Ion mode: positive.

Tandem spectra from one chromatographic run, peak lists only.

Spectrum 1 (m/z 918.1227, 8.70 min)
strong (>30%): 918.1249
medium (5-30%): 115.0781 117.0917 166.1276 291.2231 305.1431 441.3712 466.3613 651.4388 778.8290 914.6519 915.6245 915.6776 916.1561

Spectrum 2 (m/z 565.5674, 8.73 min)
strong (>30%): 281.2974 282.2784 310.3051 562.5702 563.5748 565.5704
medium (5-30%): 229.1505 283.2889 299.3042 309.3345 311.3130 562.5262 563.3773 563.4253

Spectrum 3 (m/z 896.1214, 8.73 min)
strong (>30%): 896.1149
medium (5-30%): 153.1047 157.1255 216.1700 228.9942 350.2534 562.4283 581.4229 671.9304 787.5049 855.1486 892.5663 893.5913 893.7206

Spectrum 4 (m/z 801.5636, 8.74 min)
strong (>30%): 801.5726
medium (5-30%): 617.4465 797.5345 798.5209 799.5529 799.5865
weak (<5%): 225.1006 294.2123 455.3723 513.3425 533.2501 635.4368 635.4681 682.4454

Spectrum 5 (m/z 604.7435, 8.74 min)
strong (>30%): 604.7442
medium (5-30%): 115.0749 117.0887 137.1046 196.1452 269.1988 273.1793 281.8577 308.2909 309.3319 339.8932 597.4026 601.4595 602.4820

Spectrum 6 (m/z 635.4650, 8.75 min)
strong (>30%): 211.0953 617.4568 633.4442 635.4611
medium (5-30%): 117.0934 130.0961 209.0681 282.2773 285.1999 310.3180 315.2247 521.3515 618.4468 632.4403

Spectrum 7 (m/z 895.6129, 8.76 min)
strong (>30%): 895.6107
medium (5-30%): 892.6723 893.6465
weak (<5%): 172.1080 206.1419 215.1683 267.1900 291.2166 315.2900 345.2423 449.3631 461.3181 511.3754 892.5697

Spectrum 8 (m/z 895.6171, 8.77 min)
strong (>30%): 895.6129
medium (5-30%): 158.1255 207.1390 215.1452 221.0749 233.1735 396.1605 467.0367 505.3578 583.4233 846.4982 892.6203 893.1441 893.6338

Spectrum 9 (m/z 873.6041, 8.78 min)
strong (>30%): 873.5978
medium (5-30%): 87.0446 115.0742 175.1246 193.1167 291.2150 305.2521 679.4684 869.6299 870.6404 871.6064 871.6580
weak (<5%): 176.1299 871.1050

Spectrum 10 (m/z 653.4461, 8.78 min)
strong (>30%): 653.4423
medium (5-30%): 175.1513 237.1146 306.2120 386.2835 389.2552 411.3572 499.3723 518.8217 612.1450 637.4051 650.4474 651.4235 651.5193

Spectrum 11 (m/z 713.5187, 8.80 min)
strong (>30%): 713.5205
medium (5-30%): 117.0925 513.3491 514.3408 710.4785 711.4512 711.5385
weak (<5%): 108.0800 125.0962 197.0781 245.1568 346.7442 709.7281 711.5988

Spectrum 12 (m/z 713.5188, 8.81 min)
strong (>30%): 713.5151
medium (5-30%): 117.0892 711.5709
weak (<5%): 87.0449 115.0761 166.1275 190.1337 233.1743 374.2438 457.3098 709.9502 710.5920 710.9546 711.4987

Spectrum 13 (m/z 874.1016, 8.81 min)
strong (>30%): 874.1051
medium (5-30%): 157.1024 197.1507 221.1358 291.8668 446.3249 663.4515 738.5008 870.5851 870.6477 871.6268 872.1385
weak (<5%): 563.3900 718.9752

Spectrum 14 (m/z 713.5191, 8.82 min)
strong (>30%): 713.5174
medium (5-30%): 99.0804 117.0892 710.5698 711.8051
weak (<5%): 115.0748 155.0928 186.1217 442.3048 459.3173 653.7712 654.1220 710.5009 711.5396

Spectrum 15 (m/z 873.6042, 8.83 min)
strong (>30%): 873.6016
medium (5-30%): 871.6244
weak (<5%): 106.9651 175.1318 216.1710 233.1747 287.1947 307.1947 309.2224 447.2856 707.4991 853.5981 869.5898 870.5808

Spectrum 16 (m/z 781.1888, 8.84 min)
strong (>30%): 777.5839 781.1880
medium (5-30%): 108.0883 171.0984 299.8815 310.3100 357.0830 372.0999 396.3552 563.3926 601.3928 744.9851 768.8129 779.5307

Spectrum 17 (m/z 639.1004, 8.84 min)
strong (>30%): 87.0432 99.0826 145.0967 239.0268 282.2785 305.8755 427.3077 635.4229 635.4625 635.6923 636.4789 637.4223 637.5055 639.0987

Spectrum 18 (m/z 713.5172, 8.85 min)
strong (>30%): 713.5209
medium (5-30%): 87.0204 99.0820 140.0930 234.1780 453.7971 513.3210 519.3391 639.4590 648.6245 709.7678 710.5266 711.4954 711.5500

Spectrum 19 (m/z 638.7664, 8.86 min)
strong (>30%): 638.7628
medium (5-30%): 87.0449 99.0795 114.0786 157.1197 275.1908 276.8406 358.8929 366.7324 433.2745 617.4525 635.4637 636.4449 636.9277

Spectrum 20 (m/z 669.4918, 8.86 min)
strong (>30%): 669.4917
medium (5-30%): 117.0897 133.0652 174.1231 186.1283 190.9069 277.2058 282.2806 412.4177 667.4206 667.5107 667.6039
weak (<5%): 107.0877 469.3079

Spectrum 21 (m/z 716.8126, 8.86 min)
strong (>30%): 713.5176 714.5170
medium (5-30%): 115.0742 271.1441 407.3750 716.8073
weak (<5%): 185.0919 190.8994 251.1903 284.8304 321.1976 349.1794 628.3531 714.5814

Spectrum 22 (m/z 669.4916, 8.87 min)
strong (>30%): 669.4904
medium (5-30%): 117.0905 667.4651 667.4924
weak (<5%): 175.1293 184.0730 219.1836 235.1644 280.2732 284.8185 310.3169 537.4442 608.5612 666.5031

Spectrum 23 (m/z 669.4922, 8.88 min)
strong (>30%): 669.4897
medium (5-30%): 117.0952 408.7891 453.7242 627.4101 667.3352 667.4404 667.4978
weak (<5%): 79.0653 108.0858 461.3205 489.8250 505.3296 667.8079

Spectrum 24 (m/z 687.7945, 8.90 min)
strong (>30%): 684.4711 685.4796 685.5222
medium (5-30%): 108.0849 115.1016 175.1341 195.1452 272.8400 383.2821 585.3844 684.5272 685.4191 685.5914 686.0972

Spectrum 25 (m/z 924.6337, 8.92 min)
strong (>30%): 924.6335
medium (5-30%): 117.1075 181.1264 185.1233 233.1717 379.2488 919.9747 920.6702 920.7157 921.6400 921.7012 921.9973 922.6476 923.0364

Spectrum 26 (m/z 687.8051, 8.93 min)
strong (>30%): 685.5201 687.7958
medium (5-30%): 108.0888 131.1060 133.0876 175.1244 266.1986 294.2110 307.9518 473.6503 477.3018 497.8080 613.0198 685.4393

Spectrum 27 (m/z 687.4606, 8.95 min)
strong (>30%): 685.5257 687.4546
medium (5-30%): 186.1241 188.1428 325.8904 344.7726 496.3094 513.0159 607.4274 617.1586 683.5131 684.4885 684.5213 685.4360

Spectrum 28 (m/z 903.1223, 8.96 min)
strong (>30%): 903.1260
medium (5-30%): 123.0404 206.1415 268.8247 289.1544 429.2751 589.4329 680.4807 795.5499 844.8068 899.6279 899.6755 901.1652 901.5925

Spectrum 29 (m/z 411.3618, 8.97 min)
strong (>30%): 411.3653
medium (5-30%): 81.0687 141.1012 155.0844 158.1096 173.0798 237.1833 245.9951 315.1496 385.0222 391.3466 396.4187
weak (<5%): 93.0764 124.1134

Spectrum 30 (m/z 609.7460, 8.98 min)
strong (>30%): 606.5939 609.7466
medium (5-30%): 210.0125 215.1499 260.2355 282.2822 284.1891 326.3066 353.2538 505.2737 563.3759 607.3958 607.5067 607.5966

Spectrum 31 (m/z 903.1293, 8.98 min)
strong (>30%): 903.1223
medium (5-30%): 117.0910 137.1058 291.2193 843.9120 848.5491 899.6937 900.1625 900.5952 900.6455 901.1411 901.6116
weak (<5%): 469.3359 742.4893

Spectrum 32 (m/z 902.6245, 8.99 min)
strong (>30%): 902.6216
medium (5-30%): 175.1365 233.1733 843.9008 900.6043 900.6522
weak (<5%): 101.1026 508.3508 621.4047 679.5311 680.4211 740.5499 800.9290 891.9869

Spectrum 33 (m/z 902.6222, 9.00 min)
strong (>30%): 902.6191
medium (5-30%): 233.1763 899.6525 900.6360
weak (<5%): 247.1290 352.2586 384.7400 438.7970 658.4448 745.5151 753.2874 886.6166 899.4078 900.9573

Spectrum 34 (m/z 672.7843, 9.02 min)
strong (>30%): 672.7902
medium (5-30%): 81.0294 89.0621 157.1222 233.1778 234.1523 419.2608 626.5336 635.9764 669.4768 669.5191 669.5809 670.5167 670.5949

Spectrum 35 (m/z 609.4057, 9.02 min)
strong (>30%): 117.1221 144.1095 166.1269 247.1518 325.3197 340.2318 383.8993 588.5323 606.4179 606.5289 606.6000 607.4061 607.5496 607.6013

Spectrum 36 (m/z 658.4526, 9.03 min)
strong (>30%): 658.4448
medium (5-30%): 99.0766 108.0861 157.1280 175.1327 195.1476 215.1433 403.2466 447.2939 535.3528 621.1531 654.9701 655.4671 656.5569

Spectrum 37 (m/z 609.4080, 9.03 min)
strong (>30%): 609.4137
medium (5-30%): 99.0800 166.1237 175.1309 243.2209 357.2407 367.2757 379.2494 387.2796 606.5875 607.3943 607.4503 607.5399 607.5944

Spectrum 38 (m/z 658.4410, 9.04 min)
strong (>30%): 658.4466
medium (5-30%): 99.0798 108.0853 234.8490 258.1734 297.1786 313.6953 375.2303 401.2223 403.2483 490.3106 655.5076 655.9363 656.4452

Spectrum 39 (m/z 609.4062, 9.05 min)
strong (>30%): 609.4088
medium (5-30%): 177.1229 282.2740 301.2072 325.3250 363.1891 425.3344 589.5214 605.1725 606.4136 606.4498 606.6053 607.3994 607.5859

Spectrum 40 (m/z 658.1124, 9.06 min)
strong (>30%): 658.1104
medium (5-30%): 115.0741 117.0944 132.1094 166.1353 175.1369 234.1776 361.2615 401.2162 403.2376 654.9592 655.4421 655.5176 656.5162

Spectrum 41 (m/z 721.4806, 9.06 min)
strong (>30%): 117.0918 718.5191 721.4800
medium (5-30%): 157.0983 175.1330 184.8843 336.7584 368.3298 512.3095 717.5703 718.7767 719.2308 719.5806 719.6293

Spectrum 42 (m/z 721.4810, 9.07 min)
strong (>30%): 718.5951 719.4769 721.4798
medium (5-30%): 83.0868 117.0902 135.1145 144.0800 273.1920 299.2101 325.6997 513.0238 661.4622 719.5471 719.8292

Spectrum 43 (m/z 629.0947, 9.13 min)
strong (>30%): 629.0941
medium (5-30%): 97.0697 108.0845 137.1059 166.1242 227.1295 233.1777 389.2492 604.1624 607.3980 621.4196 622.4141 625.5012 625.9384

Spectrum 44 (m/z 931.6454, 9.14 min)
strong (>30%): 931.6506
medium (5-30%): 115.0751 123.0229 197.1102 351.7631 505.3955 533.3334 613.0084 817.0759 841.0815 878.2712 923.5652 926.3342 929.7002

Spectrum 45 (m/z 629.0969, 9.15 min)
strong (>30%): 629.0914
medium (5-30%): 108.0863 117.0935 137.1068 166.1261 175.1345 190.8998 191.1792 308.2949 371.2416 389.2617 467.3031 572.5344 625.4471

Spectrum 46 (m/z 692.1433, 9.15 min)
strong (>30%): 101.0982 137.1072 219.1418 416.2802 424.2712 658.4454 692.1436
medium (5-30%): 108.0848 255.1593 281.1869 292.1905 394.3200 527.2542 547.3626

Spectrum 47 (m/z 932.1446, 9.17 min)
strong (>30%): 932.1482
medium (5-30%): 139.0887 172.9972 255.1540 259.1140 283.2599 285.2823 328.2088 505.3303 525.3577 851.5594 881.9520 929.6528 930.6357

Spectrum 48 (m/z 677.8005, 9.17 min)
strong (>30%): 677.7927
medium (5-30%): 99.0793 101.1011 115.0761 117.0912 137.1026 157.1186 176.1342 203.0537 215.1477 243.1547 674.8132 674.9315 675.4385

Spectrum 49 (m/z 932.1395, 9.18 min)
strong (>30%): 932.1414
medium (5-30%): 137.1132 183.1104 331.2290 339.1892 563.3774 763.5101 765.5425 787.0164 927.6373 928.1610 928.6895 930.1570 930.6353

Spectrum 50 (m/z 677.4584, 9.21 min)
strong (>30%): 677.4586
medium (5-30%): 186.1238 224.1691 233.1715 258.1714 293.2010 309.2379 394.3544 505.3462 664.6765 674.4605 674.9586 675.6140 675.8129

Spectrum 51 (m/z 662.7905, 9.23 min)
strong (>30%): 175.1346 487.3033 660.4637 662.7849
medium (5-30%): 81.0318 137.1082 138.1111 195.1524 243.8325 253.1437 253.8465 447.2891 497.6008 604.9852

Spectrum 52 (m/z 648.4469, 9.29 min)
strong (>30%): 648.4455
medium (5-30%): 81.0294 81.0758 101.0949 117.0889 175.1312 179.1124 186.1241 233.1724 234.1844 609.2903 645.4896 646.4465 646.5068

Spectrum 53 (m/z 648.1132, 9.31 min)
strong (>30%): 130.0938 157.1237 166.1243 186.1312 195.1489 195.8069 196.1419 375.2340 644.1069 644.3882 644.9456 645.4446 645.9455 646.4759

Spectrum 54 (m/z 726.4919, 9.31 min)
strong (>30%): 726.4895
medium (5-30%): 99.0806 177.1387 184.1189 227.0940 283.2509 445.3052 505.3560 667.3751 670.7462 721.1839 723.5917 724.4790 724.6811

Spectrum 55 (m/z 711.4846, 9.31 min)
strong (>30%): 711.4799
medium (5-30%): 93.0750 103.0782 133.1014 245.1891 267.1174 302.7176 333.2088 347.1589 539.3461 567.2809 621.4052 709.4838 709.5899

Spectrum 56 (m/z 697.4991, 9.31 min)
strong (>30%): 108.0862 118.0960 173.0793 190.8996 233.1792 283.2616 284.2693 292.2146 331.2229 417.2235 417.2877 447.3120 551.2841 695.4716

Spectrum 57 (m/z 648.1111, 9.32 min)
strong (>30%): 648.1033
medium (5-30%): 117.0900 157.1188 175.1322 195.1482 206.1369 215.1516 244.1643 282.2822 409.3479 621.4211 632.3098 645.4407 646.5878

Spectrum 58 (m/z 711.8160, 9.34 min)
strong (>30%): 711.8157
medium (5-30%): 117.0920 137.1073 155.0674 175.1417 211.0940 285.8549 301.2049 625.9399 708.4884 709.2924 709.4789 709.5175 709.5609

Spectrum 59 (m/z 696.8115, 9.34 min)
strong (>30%): 137.1043 190.9008 233.1707 273.1910 282.2776 693.1423 694.9747 695.2269 696.8032
medium (5-30%): 87.0429 206.1369 215.1515 299.2576 331.1682

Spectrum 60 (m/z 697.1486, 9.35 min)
strong (>30%): 175.1346 190.8998 273.1757 301.1955 315.8687 342.9029 358.8218 676.8732 693.5096 694.4866 694.9733 695.2299 695.4126 695.4793

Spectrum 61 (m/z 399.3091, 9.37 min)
strong (>30%): 399.3073
medium (5-30%): 397.2956 397.3820
weak (<5%): 117.9731 123.0424 147.0789 184.8928 215.1100 261.0110 277.1327 343.1432 368.2804 382.4153 397.1887

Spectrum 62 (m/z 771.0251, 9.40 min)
strong (>30%): 768.0374 771.0259
medium (5-30%): 117.0902 195.1493 215.8191 262.2519 280.2632 283.2669 435.2477 590.5442 690.7892 753.6169 767.5857 768.5273

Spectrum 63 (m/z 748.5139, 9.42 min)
strong (>30%): 745.8430 748.5138
medium (5-30%): 89.0587 117.0915 285.0147 373.2720 468.6564 744.6206 745.5242 745.9949 746.0256 746.1600 746.5161 746.5887

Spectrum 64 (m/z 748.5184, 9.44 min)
strong (>30%): 745.5029 745.8386 746.1786 748.5135
medium (5-30%): 124.0897 175.1304 283.2626 391.2354 415.9378 582.4665 745.5645 746.5031 746.5504 746.8403

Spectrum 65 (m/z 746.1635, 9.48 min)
strong (>30%): 746.1738
medium (5-30%): 89.0586 117.0897 283.2624 305.8662 325.2171 428.2911 532.1365 588.9683 742.5178 743.5567 744.1832 744.5305 744.6040

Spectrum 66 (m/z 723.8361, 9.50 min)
strong (>30%): 115.0764 203.0932 211.0939 225.1153 267.1761 283.2619 321.0173 443.2708 540.3391 590.3912 690.3145 720.4870 720.7921 721.5396

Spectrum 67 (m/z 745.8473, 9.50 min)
strong (>30%): 99.0821 173.0809 233.1727 248.1620 253.1602 260.1786 287.1788 379.2317 488.3127 520.7178 653.0997 660.4626 732.0272 743.5516

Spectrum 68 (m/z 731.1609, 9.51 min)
strong (>30%): 731.1602
medium (5-30%): 137.1046 166.1298 200.1003 245.1565 298.8811 482.3210 533.8544 561.5405 564.7114 727.4979 728.0106 728.5163 729.5721

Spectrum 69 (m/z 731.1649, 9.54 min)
strong (>30%): 731.1633
medium (5-30%): 108.0862 157.1204 166.1298 177.1137 185.1289 277.1760 679.4602 727.5049 727.5614 727.6705 728.0031 729.4952 729.5520

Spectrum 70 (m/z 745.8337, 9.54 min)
strong (>30%): 745.8376
medium (5-30%): 117.0924 157.1243 244.1592 270.1241 311.8720 352.2296 574.8956 661.4652 723.4807 742.2599 742.5226 743.5648 743.5985

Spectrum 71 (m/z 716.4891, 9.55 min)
strong (>30%): 716.4880
medium (5-30%): 117.0923 137.1076 243.1593 283.2659 308.8771 342.9089 354.9062 505.3273 545.3687 551.2524 711.6257 714.4767 714.5505

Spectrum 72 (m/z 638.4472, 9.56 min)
strong (>30%): 638.4526
medium (5-30%): 121.0638 283.2574 283.2785 325.2164 635.4241 635.9707 636.1160
weak (<5%): 101.0622 190.0117 277.2346 634.6855 635.1664 635.4702

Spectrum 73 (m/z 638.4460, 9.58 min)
strong (>30%): 638.4498
medium (5-30%): 273.1982 278.1697 468.1910 614.6990 620.5956 635.1810 635.3382 635.4360 635.5059 635.9672 636.4556 636.4933
weak (<5%): 580.0635

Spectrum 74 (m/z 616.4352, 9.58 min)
strong (>30%): 245.9345 274.9343 287.9473 289.9426 309.9478 331.9557 349.9666 393.9687 413.9775 476.0002 477.9899 540.0044 558.0214 616.4423

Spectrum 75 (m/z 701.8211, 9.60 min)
strong (>30%): 130.0981 701.8158
medium (5-30%): 108.0855 175.1285 183.2258 191.1662 282.1952 283.2564 389.2632 467.8251 699.5838 699.8694 699.9723 700.0785

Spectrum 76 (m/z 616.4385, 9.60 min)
strong (>30%): 351.9618 393.9695 413.9755 540.0045 616.4333
medium (5-30%): 245.9381 247.9310 269.9380 274.9395 289.9435 290.9240 316.9419 455.9867 558.0140

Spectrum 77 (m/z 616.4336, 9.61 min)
strong (>30%): 245.9367 331.9476 351.9586 393.9689 413.9753 475.9910 477.9853 540.0030 616.4335
medium (5-30%): 247.9326 290.9261 309.9547 329.9572 558.0193

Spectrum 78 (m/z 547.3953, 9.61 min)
strong (>30%): 193.0135 305.1379
medium (5-30%): 113.1352 194.0174 203.0537 234.0401 247.0393 250.0564 267.1414 292.2987 306.1466 449.2899 544.3952 545.3915

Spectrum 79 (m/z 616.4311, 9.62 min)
strong (>30%): 245.9361 247.9324 287.9461 393.9730 475.9955 540.0046 616.4390
medium (5-30%): 243.9411 246.9222 267.9398 349.9647 455.9926 558.0176 614.4588

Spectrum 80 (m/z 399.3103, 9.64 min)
strong (>30%): 399.3091
medium (5-30%): 115.9784 368.0039 376.9983 378.0046 387.0036 397.2765
weak (<5%): 131.1021 159.9729 275.9827 328.9456 357.9952 367.0044 378.9997

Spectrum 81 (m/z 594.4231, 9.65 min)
strong (>30%): 591.5975 594.4187
medium (5-30%): 137.0569 163.0999 204.7727 282.2736 297.1693 310.3092 333.1997 456.1101 591.6709 592.3340 592.4398 592.5909

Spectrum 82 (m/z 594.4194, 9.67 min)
strong (>30%): 594.4201
medium (5-30%): 121.0643 258.8974 325.3381 347.1034 487.3436 579.6277 591.0935 591.3643 591.4153 591.6107 591.8920 591.9377 592.5596

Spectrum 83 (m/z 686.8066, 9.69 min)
strong (>30%): 686.7976
medium (5-30%): 117.0890 175.1319 247.8328 267.1770 306.2144 319.2061 447.8309 520.3694 621.4205 677.1500 682.9477 683.4788 684.4761

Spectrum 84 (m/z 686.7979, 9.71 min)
strong (>30%): 686.8018
medium (5-30%): 99.0814 117.0894 186.1260 190.9029 210.8104 233.1760 329.8562 398.2816 409.2667 447.2929 553.9178 683.4562 683.9877

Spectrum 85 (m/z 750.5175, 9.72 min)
strong (>30%): 750.5112
medium (5-30%): 118.0950 138.0597 224.1709 296.8562 327.8954 373.9372 384.2760 493.3105 552.0451 613.4323 680.4661 686.4515 748.2151

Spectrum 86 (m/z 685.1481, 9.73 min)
strong (>30%): 81.0338 115.0738 166.1219 325.2177 409.7613 410.2575 508.6606 520.4926 614.1728 681.3156 682.4860 682.7017 683.4755 683.5359

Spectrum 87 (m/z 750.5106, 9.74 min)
strong (>30%): 750.5110
medium (5-30%): 235.1624 264.1806 311.3006 321.1484 331.2092 468.7796 496.3635 667.4738 727.9073 746.5089 746.8769 748.6777 748.8565

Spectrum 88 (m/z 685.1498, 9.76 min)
strong (>30%): 133.0874 191.0241 269.1005 389.7454 409.2740 437.2101 467.2784 467.7981 503.3185 679.4546 682.4637 682.8715 682.9960 683.3944

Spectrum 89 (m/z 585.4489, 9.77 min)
strong (>30%): 585.4492
weak (<5%): 157.1129 188.9904 195.1086 245.0874 251.1351 357.2260 359.1604 381.2423 415.2124 419.1764 508.5550 538.9492 573.9186

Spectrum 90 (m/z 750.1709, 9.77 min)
strong (>30%): 750.1776
medium (5-30%): 166.1303 218.0467 233.1757 263.1494 336.9923 443.0486 467.3180 526.3640 733.4774 743.5054 746.9736 747.4850 748.5333

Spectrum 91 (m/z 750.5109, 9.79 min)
strong (>30%): 750.5046
medium (5-30%): 99.0851 117.0918 224.1763 371.2203 502.3562 525.3446 585.4617 665.4423 690.4742 747.5050 747.6005 748.5790 748.8560
